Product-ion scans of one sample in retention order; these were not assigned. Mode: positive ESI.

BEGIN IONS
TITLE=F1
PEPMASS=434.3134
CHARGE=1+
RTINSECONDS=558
97.0645 4
98.9840 20
115.0751 64
123.0810 2
123.1167 7
129.0907 51
164.1068 2
184.1333 3
202.1071 2
210.1852 5
210.9492 5
234.1778 3
249.1592 18
266.1865 3
334.2021 2
334.7267 26
350.2426 81
376.2584 79
416.2892 100
434.3119 29
END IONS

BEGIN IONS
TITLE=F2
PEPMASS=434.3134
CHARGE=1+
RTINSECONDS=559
210.0958 2
243.2808 2
323.1333 2
350.2148 2
357.2960 3
376.2722 28
389.2712 4
402.2289 2
416.2902 100
417.2499 61
END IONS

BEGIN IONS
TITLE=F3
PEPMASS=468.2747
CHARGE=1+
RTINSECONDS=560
195.2171 11
235.2068 10
240.2399 13
295.3197 9
333.2424 7
335.2724 13
336.3524 9
337.3884 11
341.1285 10
352.2087 10
394.1600 11
395.2360 8
405.3166 13
407.2866 13
408.2217 20
409.3986 39
410.3359 76
411.2751 14
421.3133 9
422.6870 17
423.4417 18
424.2932 13
432.3848 12
433.3728 17
436.3015 22
449.4362 63
450.4298 100
451.3052 76
END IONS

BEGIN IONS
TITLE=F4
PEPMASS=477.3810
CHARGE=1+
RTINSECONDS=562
102.0634 100
337.3697 2
364.2845 4
376.2960 28
377.2952 4
390.2978 4
403.2542 2
404.3508 3
417.3188 5
419.3579 6
439.3430 46
440.3980 6
441.3477 7
442.3503 3
445.3656 7
458.4577 3
459.3617 25
460.2776 21
468.5723 3
END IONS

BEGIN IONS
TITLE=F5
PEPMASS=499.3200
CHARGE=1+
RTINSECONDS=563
116.1582 24
211.1162 7
255.2367 7
267.3114 12
272.3217 8
302.2938 45
309.2817 9
359.3433 10
367.3506 9
369.2209 16
383.3706 7
399.3298 53
411.4131 23
412.2822 94
423.3853 11
425.2485 14
437.4489 8
439.3020 26
441.3113 31
455.3945 10
463.2099 12
464.4696 13
465.6808 9
467.4008 34
481.2526 100
482.4131 44
490.3976 36
491.0393 13
END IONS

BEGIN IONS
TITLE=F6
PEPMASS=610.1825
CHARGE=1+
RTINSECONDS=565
149.0444 17
167.0550 4
221.0837 24
225.0424 2
239.0942 15
266.9983 4
281.0504 11
285.0088 26
299.0609 20
344.9757 5
355.0689 100
400.9835 10
415.0353 10
418.9941 7
489.0546 2
END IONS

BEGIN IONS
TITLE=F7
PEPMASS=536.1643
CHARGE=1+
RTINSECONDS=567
147.0651 4
149.0444 52
167.0549 14
221.0837 10
223.0628 10
225.0421 4
239.0942 7
281.0502 61
299.0608 100
326.9643 5
341.0165 9
344.9753 20
355.0688 3
359.0273 15
415.0352 44
503.1060 3
END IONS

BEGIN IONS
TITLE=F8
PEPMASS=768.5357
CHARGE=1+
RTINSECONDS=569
309.1560 13
381.1881 12
465.3318 13
566.5215 12
583.6525 10
627.5850 24
645.3934 13
654.4977 11
664.5348 14
670.5574 17
683.3998 10
694.0000 13
695.7236 11
705.3505 13
708.4852 20
709.5518 16
710.4354 19
720.2769 13
724.4319 10
727.9950 20
732.4115 18
733.5767 31
735.6929 14
736.5599 35
737.5258 10
750.6193 59
751.6102 100
752.8427 17
END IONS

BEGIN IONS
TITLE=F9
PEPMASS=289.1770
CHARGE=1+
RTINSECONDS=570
88.1234 2
106.1038 7
145.1024 12
147.1463 3
149.1801 8
159.1237 2
163.1631 12
173.2066 2
175.2113 4
189.2392 3
191.1385 4
205.1550 2
211.2322 2
215.2517 5
227.1918 5
229.2458 6
231.2897 6
233.1883 3
243.2203 11
245.2227 3
247.2250 4
253.2367 10
259.2277 13
261.3165 13
270.2841 4
271.2547 100
272.0920 7
END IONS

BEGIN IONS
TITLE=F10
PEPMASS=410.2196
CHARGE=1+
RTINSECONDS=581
123.0598 4
140.1607 4
156.1991 11
255.1801 4
271.2107 4
281.2763 6
294.1854 5
309.2685 11
310.2012 11
319.1460 33
327.2077 4
336.3091 5
347.3065 9
349.4328 6
350.3187 14
351.2925 8
352.2671 9
354.1925 5
364.2928 10
365.3105 6
374.2823 21
375.2432 18
378.3778 17
382.3362 4
391.2455 30
392.3305 100
393.2625 58
401.7141 12
END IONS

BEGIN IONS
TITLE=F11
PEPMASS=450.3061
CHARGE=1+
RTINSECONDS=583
376.3253 19
377.3185 12
391.4210 4
392.2980 100
404.1912 2
405.3470 5
431.4317 2
432.3668 8
433.3428 4
END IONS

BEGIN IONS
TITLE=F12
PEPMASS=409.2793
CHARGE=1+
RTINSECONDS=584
123.1511 3
137.1183 4
140.0708 6
261.3083 3
265.2446 4
293.2443 7
307.2291 4
308.2732 3
309.2148 5
321.2829 5
335.1013 7
345.2850 4
347.3391 3
349.2823 18
351.3424 9
353.3035 3
363.2578 12
364.2784 4
365.2840 4
367.2740 3
373.3118 11
374.3256 6
375.4057 3
377.2359 12
379.3567 3
390.3028 8
391.3096 100
392.2735 36
END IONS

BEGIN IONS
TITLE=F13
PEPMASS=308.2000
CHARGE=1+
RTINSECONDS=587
102.0912 4
140.1430 2
207.1122 55
224.1387 36
225.1227 2
290.1868 4
291.1698 3
308.1963 100
END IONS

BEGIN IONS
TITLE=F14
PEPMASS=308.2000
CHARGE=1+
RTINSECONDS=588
140.1772 2
207.0972 100
224.1349 50
225.0953 14
270.9055 2
271.9473 2
289.2195 3
290.2150 17
291.1714 17
END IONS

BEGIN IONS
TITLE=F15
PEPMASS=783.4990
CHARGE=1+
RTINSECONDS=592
308.2973 6
365.3712 5
374.4109 19
392.3562 100
449.3790 6
495.3678 5
500.2869 5
541.4727 4
547.9813 7
570.6495 5
594.2183 6
689.5288 7
693.4313 5
698.4908 5
709.6302 7
716.5792 5
723.5619 18
724.9552 7
725.5787 11
734.3549 10
739.5222 10
743.0063 8
747.6090 8
751.6501 13
752.4436 6
764.6106 5
765.6576 47
766.6039 43
END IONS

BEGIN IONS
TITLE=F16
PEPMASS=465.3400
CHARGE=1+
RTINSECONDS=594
90.1186 2
308.1960 100
374.2424 55
392.2529 85
END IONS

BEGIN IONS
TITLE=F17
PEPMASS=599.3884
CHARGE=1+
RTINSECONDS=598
159.0008 3
166.1244 4
184.1690 52
202.1747 2
216.1274 40
298.2245 100
302.2301 15
311.2240 5
385.3106 22
459.3562 7
467.4111 22
499.3604 52
539.4819 3
567.3056 3
581.4006 8
END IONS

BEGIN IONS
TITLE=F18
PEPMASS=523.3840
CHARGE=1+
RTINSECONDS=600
130.1736 4
132.0909 100
385.3280 8
391.3911 2
392.2851 6
393.3007 4
405.2878 2
421.2692 2
436.3511 4
437.4567 2
463.2538 9
465.3629 12
477.5272 3
478.5627 2
488.3475 2
491.3712 7
505.2979 46
506.3859 9
514.4551 6
END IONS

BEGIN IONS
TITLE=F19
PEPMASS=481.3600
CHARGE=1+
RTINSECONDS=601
249.3059 2
349.3804 2
392.3433 24
393.3218 100
394.2903 83
394.9086 4
421.2569 4
423.3531 5
449.4324 2
462.4375 3
463.3820 14
464.4301 2
472.2762 2
END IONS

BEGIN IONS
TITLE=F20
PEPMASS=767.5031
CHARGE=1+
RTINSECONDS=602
291.2686 6
374.2689 8
376.2977 10
385.3859 6
392.2289 100
409.1704 5
467.4693 8
501.2513 6
585.5424 5
593.4443 6
605.6259 6
624.1274 6
637.4806 9
639.3622 9
668.5396 11
669.5619 69
680.5913 10
682.5786 7
690.5175 11
695.0521 5
707.0273 8
707.6841 7
709.4410 25
731.4768 8
732.5947 5
735.3923 32
749.5400 58
750.6656 89
END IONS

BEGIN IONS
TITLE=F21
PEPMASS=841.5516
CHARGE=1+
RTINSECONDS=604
423.3916 3
428.5192 4
450.2908 14
553.4783 5
565.4682 5
567.3601 3
619.3375 3
630.5358 3
655.6841 12
656.7551 100
657.6349 5
681.5205 3
688.9808 6
695.4126 4
711.6034 3
756.0344 8
761.4368 4
768.7063 8
781.5436 5
782.7963 4
788.6344 4
805.3606 4
806.6432 16
809.6222 6
814.2881 3
823.5844 25
824.5640 9
833.0056 3
END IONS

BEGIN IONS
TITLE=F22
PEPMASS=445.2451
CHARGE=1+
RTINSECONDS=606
341.0610 7
361.1440 3
371.3788 3
385.2849 4
387.1448 3
409.4318 4
413.2592 3
426.3881 2
427.3252 19
428.2015 18
429.1224 100
436.7290 5
END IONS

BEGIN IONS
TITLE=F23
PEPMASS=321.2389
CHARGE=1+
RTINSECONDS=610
221.1696 21
245.1036 3
251.1257 100
251.7299 5
285.2099 2
291.2476 3
303.2367 16
END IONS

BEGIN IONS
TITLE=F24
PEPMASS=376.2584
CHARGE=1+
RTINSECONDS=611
209.1697 12
275.2527 5
291.3115 12
292.1847 17
293.1648 100
294.0224 4
302.1485 60
306.2589 6
357.3820 4
358.2654 73
359.2017 8
END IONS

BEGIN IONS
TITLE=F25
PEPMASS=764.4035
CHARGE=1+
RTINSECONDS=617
287.1801 13
301.1619 50
315.2092 15
441.3833 2
487.2989 65
488.0147 4
501.3291 82
578.7587 3
579.6935 18
615.3431 5
629.4406 14
687.4442 100
746.6847 11
747.5260 23
755.5529 5
END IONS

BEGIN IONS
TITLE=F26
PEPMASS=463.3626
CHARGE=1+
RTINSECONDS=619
293.3317 2
323.3305 2
363.3197 2
375.3394 2
376.2844 100
377.2588 3
386.3934 2
387.2549 5
390.3474 3
392.2872 3
401.0786 2
403.3943 5
405.3565 10
406.2045 3
407.2405 5
417.3760 4
419.3256 2
421.3710 2
427.1861 6
431.3564 8
445.2425 33
446.2733 39
454.7953 2
END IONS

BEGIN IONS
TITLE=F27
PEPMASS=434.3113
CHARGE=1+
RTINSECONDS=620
127.1141 3
137.1083 2
165.1724 5
308.1942 2
321.0339 3
321.9713 5
322.9332 15
323.9775 4
332.3244 5
333.2758 2
350.2526 100
351.0796 3
360.3272 3
371.2379 4
374.3373 8
375.3026 4
376.2937 28
388.2956 4
389.3080 4
390.3915 3
392.3207 20
399.2825 3
402.2256 5
403.3305 3
415.3813 5
416.3109 40
417.2829 26
425.7622 41
END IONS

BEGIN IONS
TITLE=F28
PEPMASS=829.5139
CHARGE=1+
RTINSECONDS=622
224.0764 25
227.1967 55
393.3249 17
421.3535 15
481.4244 23
509.3621 12
546.3419 13
569.5636 18
641.4111 13
644.6476 36
694.4314 14
699.4634 21
716.4017 21
742.5753 92
744.4205 12
755.5771 16
768.7023 30
771.5739 13
777.1996 23
779.3817 15
784.7516 37
785.4631 27
794.5913 21
797.3701 41
811.5029 70
812.7225 100
820.8741 36
821.7352 12
END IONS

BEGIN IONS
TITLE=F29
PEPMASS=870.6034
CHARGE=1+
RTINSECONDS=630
221.1977 12
323.2070 20
341.3688 13
411.6766 14
557.4393 14
564.4534 11
586.2151 26
665.6901 12
685.7614 100
752.6230 13
754.0515 13
767.6534 13
772.6816 33
782.6604 12
783.5352 19
785.6172 12
803.6799 42
805.9543 24
811.4628 14
812.6432 19
817.7148 30
821.6299 11
835.6418 15
839.9916 13
852.5558 25
853.5796 14
857.0420 14
862.0594 14
END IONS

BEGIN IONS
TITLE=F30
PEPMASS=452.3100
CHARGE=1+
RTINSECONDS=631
392.3516 22
393.3228 100
394.3088 34
433.4008 3
434.3954 12
435.3515 9
END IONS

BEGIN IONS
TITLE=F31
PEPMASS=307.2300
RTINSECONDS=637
205.1511 2
207.2138 7
224.1672 2
229.2351 13
231.2728 4
233.2205 2
237.2803 2
243.2809 17
247.2969 5
261.2612 5
271.1366 30
279.3199 3
289.2298 100
290.2379 2
END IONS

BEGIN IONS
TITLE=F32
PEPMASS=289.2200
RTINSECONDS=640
106.0861 4
109.1010 4
113.0595 5
121.1010 2
135.0801 2
145.1008 2
149.0592 8
163.1116 3
167.1061 3
187.1477 2
205.1210 2
213.1630 2
215.1423 7
229.1583 2
229.1945 4
231.1373 4
231.1739 6
243.1737 27
243.2103 7
253.1946 4
271.1687 100
271.2049 28
END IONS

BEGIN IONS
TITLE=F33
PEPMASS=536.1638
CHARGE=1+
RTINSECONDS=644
144.1379 3
147.0653 4
149.0444 51
167.0549 13
221.0836 11
223.0628 10
225.0421 3
239.0940 7
281.0502 60
299.0608 100
326.9644 5
341.0166 8
344.9753 20
359.0274 15
415.0352 45
503.1057 3
END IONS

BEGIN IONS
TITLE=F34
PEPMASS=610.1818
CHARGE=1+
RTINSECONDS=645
147.0649 3
149.0443 46
167.0547 14
221.0835 53
225.0417 7
239.0939 32
266.9979 12
268.9772 3
281.0500 29
285.0085 96
299.0605 46
326.9649 4
339.0376 3
344.9750 15
355.0686 100
359.0274 3
400.9832 25
415.0352 8
418.9937 16
END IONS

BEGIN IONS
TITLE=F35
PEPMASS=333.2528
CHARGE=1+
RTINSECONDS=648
149.0789 7
177.0871 3
191.1336 6
193.1922 5
195.2283 3
205.0640 6
211.1452 9
215.1554 3
231.1479 4
233.1994 4
249.2106 4
250.2210 6
255.0177 4
259.2095 8
261.2907 5
263.2885 4
269.2450 3
273.2791 6
275.2299 12
277.1761 10
287.2748 17
289.2087 3
291.2010 7
297.3277 8
301.2648 10
305.2960 5
315.1897 100
316.2140 6
END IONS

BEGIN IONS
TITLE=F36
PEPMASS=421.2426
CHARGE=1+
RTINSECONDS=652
235.1182 3
236.1258 2
291.1933 30
337.1865 2
375.2507 12
376.2585 100
END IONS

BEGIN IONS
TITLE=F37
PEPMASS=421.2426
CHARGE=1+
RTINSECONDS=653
319.1925 100
320.0629 5
337.1849 18
375.2480 8
376.2903 27
403.2106 3
END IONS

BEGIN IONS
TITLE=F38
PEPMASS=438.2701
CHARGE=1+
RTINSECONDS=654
96.0807 12
97.0836 3
166.8007 3
197.1550 4
220.1001 3
227.0883 4
233.0726 4
244.8584 4
253.7413 4
291.1925 13
308.1963 31
309.1990 57
337.1863 9
338.2307 16
374.2402 6
375.2462 56
392.2542 10
393.2565 100
END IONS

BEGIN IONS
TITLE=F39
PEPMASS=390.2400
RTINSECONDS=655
223.1251 4
306.2286 100
307.1606 18
362.2863 5
372.2819 11
END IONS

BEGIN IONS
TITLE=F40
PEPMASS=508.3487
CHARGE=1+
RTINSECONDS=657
223.1575 21
421.2508 7
448.3712 3
450.3690 3
490.4744 15
491.3712 100
END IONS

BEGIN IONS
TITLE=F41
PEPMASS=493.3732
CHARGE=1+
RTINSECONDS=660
102.1065 90
118.0534 10
123.1167 5
215.1455 7
273.1716 6
377.3000 5
379.2381 7
380.3905 5
381.3506 7
391.6633 11
392.2869 100
399.4675 6
405.2276 7
417.2462 26
421.3009 5
433.1560 23
434.3064 9
435.3689 27
437.2986 6
447.3564 10
448.3959 8
451.1670 5
457.4626 10
461.3094 15
474.7243 6
475.3686 75
476.3605 43
484.8715 9
END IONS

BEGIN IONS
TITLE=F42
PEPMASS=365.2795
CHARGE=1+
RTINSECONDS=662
149.0773 3
191.1143 2
209.2461 3
211.1025 2
221.2361 4
223.2379 3
235.0944 3
239.2204 9
243.2935 3
259.2995 5
263.1975 2
267.2872 5
277.3119 3
279.3181 3
289.3397 3
291.2784 5
305.3402 5
307.2845 15
309.2447 3
319.2998 16
321.2678 3
323.3531 5
329.3546 11
333.2418 9
337.3653 7
347.3127 100
348.3264 6
END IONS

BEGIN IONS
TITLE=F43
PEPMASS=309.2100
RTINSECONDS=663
109.1010 3
115.0388 20
119.0490 6
121.1009 3
123.1165 3
133.1010 2
149.0592 2
161.0955 2
163.1476 2
165.0542 5
175.1111 2
179.1063 2
193.1219 7
197.0805 4
203.1060 3
207.1122 7
208.1158 6
221.1166 68
224.1386 4
225.1422 3
249.1843 3
251.2115 6
253.1427 100
277.1794 9
291.1948 4
291.2316 4
END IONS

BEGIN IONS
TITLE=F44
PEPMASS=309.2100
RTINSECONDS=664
115.0412 6
161.1529 2
193.1113 5
207.1429 8
208.1490 3
221.1466 49
224.2255 2
225.2424 4
231.1451 2
235.1668 3
237.2178 3
239.2126 3
249.2640 3
251.2321 11
253.2148 100
263.2483 9
273.2411 8
277.1534 50
281.2903 3
290.3294 2
291.2542 43
292.2639 2
END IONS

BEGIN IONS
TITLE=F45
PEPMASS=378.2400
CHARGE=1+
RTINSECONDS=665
193.2078 3
210.0890 8
211.1647 4
266.1918 100
276.2411 5
277.2097 4
292.2604 4
293.2021 4
294.1991 18
295.1665 12
303.3548 3
304.3229 2
318.2287 4
332.2673 3
333.2794 19
342.1762 3
346.1907 3
359.3393 10
360.2821 28
361.2683 9
END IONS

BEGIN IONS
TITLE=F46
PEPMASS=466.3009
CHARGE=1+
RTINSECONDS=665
104.1066 4
140.1430 2
164.1051 3
235.1185 17
236.1254 6
253.1267 4
263.1130 3
291.1932 100
308.1963 7
309.1989 9
319.1758 26
320.1835 12
337.1860 71
375.2500 58
392.2501 5
393.2569 18
421.2415 7
END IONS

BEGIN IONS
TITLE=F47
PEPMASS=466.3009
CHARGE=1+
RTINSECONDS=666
319.2145 23
337.2544 4
392.2736 10
393.2965 28
406.2941 4
407.2063 2
408.3856 7
421.2593 100
422.4395 2
447.4049 2
448.4450 19
449.3478 17
END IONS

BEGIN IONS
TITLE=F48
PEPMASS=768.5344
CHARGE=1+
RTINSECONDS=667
184.1627 16
302.2835 5
385.2923 32
386.1875 2
467.4133 100
585.5496 17
628.6684 4
668.6304 27
710.6096 2
736.6832 2
750.8002 10
751.6904 6
END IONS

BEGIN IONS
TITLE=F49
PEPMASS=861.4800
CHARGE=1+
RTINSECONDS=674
103.0387 52
104.0421 6
113.8623 3
144.0299 3
176.0511 3
199.1684 100
200.1720 43
207.9975 13
209.9869 3
214.0260 3
259.9070 3
259.9287 3
290.2713 3
479.5063 3
567.4820 4
583.2382 3
662.0159 3
688.5314 3
736.0114 4
END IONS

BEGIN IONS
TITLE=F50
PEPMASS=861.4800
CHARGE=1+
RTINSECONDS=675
199.1191 54
200.1402 34
445.3490 14
543.3141 12
548.5648 13
559.4221 11
572.4786 15
580.3444 15
591.5472 26
659.4573 15
675.6842 22
676.7952 56
700.0765 16
721.3634 11
731.7195 26
750.7938 13
774.7220 48
785.5608 20
797.5441 11
801.4583 30
802.7339 15
803.5326 14
817.5721 15
818.7245 12
829.5997 53
833.5103 12
843.6948 100
844.6650 78
END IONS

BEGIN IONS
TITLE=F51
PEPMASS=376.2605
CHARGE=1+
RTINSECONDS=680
157.2005 4
209.1068 6
290.2721 3
291.2100 3
292.1910 12
293.2389 100
302.2433 43
306.2061 19
313.3203 3
315.3088 11
316.3108 8
320.2615 3
341.1861 4
344.3161 3
348.3430 3
357.3643 9
358.2973 91
359.2621 20
END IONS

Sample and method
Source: Homo sapiens
Instrument: LTQ Orbitrap Velos
Study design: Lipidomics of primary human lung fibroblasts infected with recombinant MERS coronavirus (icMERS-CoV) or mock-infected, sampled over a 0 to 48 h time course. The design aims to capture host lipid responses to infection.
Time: 0 h
Method: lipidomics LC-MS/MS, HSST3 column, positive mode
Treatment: mock infection (control)
Material: primary lung fibroblasts
Data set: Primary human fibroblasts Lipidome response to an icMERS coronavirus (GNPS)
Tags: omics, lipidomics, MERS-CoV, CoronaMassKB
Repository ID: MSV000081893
